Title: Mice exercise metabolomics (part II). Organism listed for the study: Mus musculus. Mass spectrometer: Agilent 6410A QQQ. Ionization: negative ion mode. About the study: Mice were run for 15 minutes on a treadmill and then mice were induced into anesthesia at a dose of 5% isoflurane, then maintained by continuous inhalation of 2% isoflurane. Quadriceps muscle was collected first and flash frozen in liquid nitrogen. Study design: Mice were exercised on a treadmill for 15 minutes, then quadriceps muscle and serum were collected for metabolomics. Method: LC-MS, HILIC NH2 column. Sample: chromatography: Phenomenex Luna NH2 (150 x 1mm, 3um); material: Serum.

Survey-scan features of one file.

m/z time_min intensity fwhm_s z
254.965 14.66 1.2e3 70 -
155.071 14.67 1.3e3 15 -
217.105 14.67 1.2e3 18 -
447.278 14.69 2.0e3 18 -
129.058 14.69 1.6e3 19 -
314.937 14.69 1.3e3 17 -
270.944 14.71 1.2e3 22 -
432.265 14.72 1.6e3 20 -
293.187 14.72 1.2e3 9 -
431.238 14.74 2.3e3 16 -
141.023 14.76 2.3e3 53 -
192.076 14.76 1.6e3 59 -
256.245 14.77 1.6e3 12 -
473.287 14.77 1.6e3 11 -
435.278 14.77 1.3e3 10 -
581.373 14.79 2.2e3 435 -
187.100 14.79 1.4e3 5 -
416.271 14.81 1.4e3 9 -
165.041 14.81 1.4e3 10 -
145.057 14.81 1.2e3 23 -
210.938 14.82 1.7e3 17 -
417.227 14.82 1.5e3 9 -
406.252 14.82 1.2e3 96 -
473.292 14.84 1.4e3 13 -
259.125 14.84 1.2e3 8 -
350.869 14.86 1.9e3 45 1
214.922 14.87 1.7e3 71 -
461.284 14.87 1.3e3 13 -
601.329 14.87 1.2e3 31 -
445.274 14.87 1.2e3 8 -
129.098 14.89 2.1e3 61 -
288.926 14.89 1.7e3 9 -
431.238 14.89 1.7e3 19 -
256.243 14.91 1.9e3 65 -
361.196 14.91 1.4e3 10 -
391.914 14.91 1.3e3 191 -
173.084 14.92 2.3e3 4 -
147.037 14.92 2.1e3 12 -
288.917 14.92 1.5e3 8 -
193.063 14.94 2.4e3 13 -
445.283 14.94 1.7e3 8 -
403.205 14.94 1.5e3 25 -
475.303 14.94 1.4e3 11 -
192.917 14.97 1.7e3 26 -
176.931 14.97 1.7e3 4 -
253.032 15.01 1.9e3 24 -
165.040 15.01 1.2e3 11 -
315.185 15.02 2.2e3 21 -
375.186 15.02 1.3e3 17 -
434.298 15.04 1.4e3 23 -
155.074 15.04 1.3e3 35 -
265.155 15.06 2.5e3 171 -
274.888 15.06 2.3e3 56 -
197.004 15.06 2.0e3 37 -
187.105 15.06 1.5e3 27 -
407.271 15.06 1.2e3 11 -
137.034 15.06 1.2e3 30 -
288.919 15.07 1.9e3 10 -
301.169 15.07 1.8e3 9 -
247.064 15.07 1.7e3 11 -
459.300 15.07 1.4e3 11 1
331.163 15.09 1.3e3 14 -
195.044 15.11 1.8e3 10 -
209.075 15.11 1.6e3 57 -
361.187 15.11 1.3e3 4 -
181.016 15.11 1.3e3 10 -
133.006 15.12 1.5e3 15 -
129.027 15.14 1.7e3 12 -
473.291 15.14 1.5e3 15 -
587.306 15.14 1.3e3 8 -
135.038 15.14 1.2e3 17 -
197.003 15.16 2.3e3 27 -
176.933 15.16 1.6e3 22 -
345.168 15.16 1.5e3 18 -
165.045 15.16 1.3e3 5 -
461.288 15.17 1.5e3 15 -
261.134 15.17 1.4e3 61 -
110.983 15.17 1.3e3 68 -
253.029 15.19 1.9e3 12 -
423.264 15.19 1.2e3 19 -
141.021 15.21 1.6e3 6 -
359.182 15.22 1.4e3 26 -
257.932 15.24 1.3e3 43 -
573.298 15.24 1.2e3 25 -
333.164 15.24 1.2e3 15 -
389.192 15.24 1.2e3 7 -
329.170 15.26 1.2e3 6 -
233.056 15.27 2.4e3 17 -
275.119 15.27 1.7e3 10 -
227.209 15.27 1.7e3 149 -
365.190 15.27 1.5e3 13 -
434.297 15.29 1.3e3 15 -
241.219 15.29 1.2e3 8 -
432.267 15.32 1.4e3 50 -
361.179 15.32 1.3e3 11 -
463.271 15.32 1.2e3 16 -
403.198 15.32 1.2e3 25 -
259.127 15.34 2.0e3 12 -
373.189 15.34 1.2e3 20 -
321.163 15.36 2.1e3 13 -
364.896 15.36 1.4e3 28 -
293.173 15.36 1.3e3 18 -
195.913 15.37 2.1e3 15 -
319.154 15.37 1.3e3 21 -
181.016 15.39 1.7e3 16 -
325.176 15.39 1.6e3 15 -
345.160 15.39 1.4e3 13 -
171.106 15.39 1.3e3 25 -
231.094 15.41 2.2e3 17 -
335.908 15.41 1.6e3 56 -
196.912 15.41 1.6e3 38 -
274.890 15.42 2.1e3 35 -
155.071 15.42 1.7e3 33 -
347.185 15.42 1.2e3 19 -
253.031 15.44 1.8e3 7 -
417.081 15.44 1.5e3 51 -
127.082 15.44 1.5e3 25 -
174.067 15.46 1.9e3 9 -
249.103 15.46 1.8e3 21 -
289.131 15.46 1.7e3 18 -
416.275 15.47 1.8e3 146 -
289.125 15.47 1.6e3 24 -
241.108 15.47 1.4e3 9 -
157.055 15.47 1.3e3 32 -
185.090 15.47 1.3e3 9 -
389.188 15.47 1.2e3 23 -
231.126 15.49 1.3e3 7 -
340.935 15.49 1.2e3 9 -
88.994 15.49 1.2e3 11 -
203.062 15.51 1.8e3 21 -
195.040 15.52 2.2e3 25 -
192.075 15.52 2.0e3 44 -
196.914 15.52 1.8e3 9 -
243.094 15.52 1.6e3 8 -
329.161 15.52 1.3e3 9 -
338.905 15.52 1.2e3 29 -
247.121 15.52 1.2e3 6 -
275.114 15.54 2.2e3 17 -
229.149 15.56 1.9e3 17 -
219.095 15.56 1.7e3 15 -
465.288 15.56 1.3e3 40 -
165.040 15.56 1.2e3 10 -
143.077 15.56 1.2e3 73 -
238.988 15.57 1.8e3 9 -
261.124 15.57 1.7e3 15 -
168.972 15.57 1.4e3 52 -
233.058 15.59 2.2e3 12 -
174.065 15.59 2.2e3 42 -
181.020 15.59 2.0e3 15 -
189.081 15.59 1.4e3 15 -
209.076 15.61 1.6e3 40 -
138.946 15.61 1.2e3 11 -
152.994 15.62 1.8e3 26 -
192.073 15.62 1.7e3 5 -
167.011 15.62 1.5e3 9 -
207.007 15.62 1.3e3 9 -
231.093 15.64 2.1e3 9 -
274.888 15.64 2.1e3 9 -
127.047 15.64 1.5e3 39 -
135.037 15.64 1.4e3 19 -
345.161 15.64 1.2e3 16 -
197.011 15.66 2.3e3 7 -
133.012 15.66 1.8e3 5 -
195.917 15.66 1.6e3 9 -
137.031 15.66 1.6e3 24 -
131.000 15.66 1.4e3 35 -
423.277 15.66 1.3e3 13 -
263.119 15.67 2.1e3 23 -
210.936 15.67 1.8e3 34 -
307.147 15.67 1.7e3 22 -
287.114 15.67 1.5e3 6 -
259.109 15.67 1.3e3 10 -
333.164 15.67 1.2e3 4 -
203.097 15.69 1.6e3 27 -
461.289 15.69 1.5e3 26 -
189.048 15.69 1.4e3 21 -
195.041 15.71 2.0e3 33 -
201.047 15.71 1.3e3 16 -
176.988 15.72 1.7e3 103 -
117.025 15.74 2.2e3 13 -
188.989 15.76 1.8e3 6 -
155.076 15.76 1.5e3 7 -
115.046 15.76 1.2e3 26 -
185.088 15.76 1.2e3 10 -
199.177 15.79 1.4e3 89 -
229.074 15.81 1.4e3 8 -
159.070 15.81 1.4e3 11 -
257.932 15.81 1.2e3 24 -
210.985 15.81 1.2e3 11 -
288.915 15.82 1.9e3 20 -
275.112 15.82 1.6e3 6 -
473.290 15.82 1.4e3 27 -
155.071 15.84 1.7e3 58 -
338.908 15.84 1.4e3 8 -
177.048 15.87 2.3e3 57 -
94.988 15.87 1.6e3 27 -
168.977 15.87 1.3e3 14 -
285.059 15.89 2.3e3 9 -
210.937 15.89 1.7e3 9 -
168.981 15.89 1.7e3 13 -
